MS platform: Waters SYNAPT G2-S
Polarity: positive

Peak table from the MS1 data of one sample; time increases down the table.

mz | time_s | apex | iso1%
422.881 | 674 | 2.5e2 | -
361.249 | 674 | 1.9e2 | -
128.144 | 674 | 1.0e2 | -
611.421 | 679 | 8.6e2 | -
215.089 | 679 | 6.9e2 | -
609.447 | 679 | 5.0e2 | -
227.125 | 679 | 3.4e2 | -
305.159 | 679 | 3.4e2 | -
285.202 | 679 | 3.3e2 | -
315.119 | 679 | 1.8e2 | -
175.035 | 679 | 1.8e2 | -
266.174 | 679 | 1.2e2 | -
357.146 | 682 | 1.7e3 | 21
241.106 | 682 | 2.6e2 | -
329.208 | 682 | 2.3e2 | -
190.098 | 682 | 2.1e2 | -
174.102 | 682 | 2.0e2 | -
137.108 | 686 | 6.8e2 | -
455.313 | 686 | 4.4e2 | -
373.122 | 686 | 3.5e2 | -
211.094 | 686 | 2.2e2 | -
218.923 | 686 | 1.9e2 | -
572.831 | 686 | 1.9e2 | -
279.156 | 686 | 1.7e2 | -
828.810 | 686 | 1.4e2 | -
187.094 | 690 | 5.3e2 | -
624.845 | 690 | 3.2e2 | -
251.122 | 690 | 2.8e2 | -
702.862 | 690 | 2.1e2 | -
430.914 | 694 | 7.7e2 | -
566.885 | 694 | 4.4e2 | -
329.193 | 694 | 2.1e2 | -
210.084 | 694 | 2.0e2 | -
167.093 | 694 | 2.0e2 | -
171.119 | 694 | 1.7e2 | -
175.122 | 694 | 1.5e2 | -
271.115 | 694 | 1.5e2 | -
640.442 | 699 | 6.7e2 | -
136.049 | 699 | 3.9e2 | -
165.103 | 699 | 3.0e2 | -
163.123 | 699 | 2.8e2 | -
343.172 | 699 | 2.8e2 | -
135.091 | 699 | 2.6e2 | -
332.210 | 699 | 2.4e2 | -
189.050 | 699 | 2.2e2 | -
200.237 | 699 | 2.1e2 | -
231.147 | 699 | 1.7e2 | -
431.260 | 699 | 1.3e2 | -
760.821 | 699 | 1.2e2 | -
355.151 | 702 | 5.5e2 | -
301.136 | 702 | 4.6e2 | -
447.902 | 702 | 2.8e2 | -
313.238 | 702 | 1.6e2 | -
207.124 | 702 | 1.2e2 | -
124.075 | 702 | 1.2e2 | -
200.142 | 702 | 1.2e2 | -
157.085 | 707 | 5.6e2 | -
201.110 | 707 | 4.2e2 | -
161.018 | 707 | 3.9e2 | -
410.853 | 707 | 2.9e2 | -
226.159 | 707 | 2.5e2 | -
289.124 | 707 | 2.0e2 | -
184.132 | 707 | 1.9e2 | -
277.139 | 707 | 1.4e2 | -
290.074 | 710 | 2.4e2 | -
221.076 | 710 | 2.1e2 | -
231.083 | 710 | 2.0e2 | -
310.835 | 710 | 1.8e2 | -
815.701 | 710 | 1.7e2 | -
168.114 | 710 | 1.5e2 | -
291.194 | 710 | 1.5e2 | -
263.197 | 710 | 1.4e2 | -
136.021 | 713 | 3.3e2 | -
283.223 | 713 | 3.0e2 | -
265.140 | 713 | 2.8e2 | -
188.119 | 713 | 2.6e2 | -
104.071 | 713 | 2.0e2 | -
256.264 | 713 | 9.6e1 | -
469.327 | 718 | 1.1e3 | 31
135.003 | 718 | 1.0e3 | -
152.119 | 718 | 3.8e2 | -
338.108 | 718 | 2.7e2 | -
277.104 | 718 | 2.4e2 | -
192.113 | 718 | 2.4e2 | -
320.862 | 718 | 2.1e2 | -
436.857 | 718 | 2.0e2 | -
165.049 | 718 | 1.8e2 | -
167.116 | 718 | 1.8e2 | -
175.089 | 718 | 1.4e2 | -
257.136 | 721 | 1.3e3 | -
216.130 | 721 | 3.0e2 | -
165.139 | 721 | 2.7e2 | -
316.180 | 721 | 2.2e2 | -
181.109 | 721 | 2.1e2 | -
389.249 | 721 | 1.9e2 | -
255.157 | 721 | 1.6e2 | -
247.166 | 726 | 6.1e2 | 16
258.278 | 726 | 4.2e2 | -
235.130 | 726 | 3.7e2 | -
373.218 | 726 | 3.5e2 | -
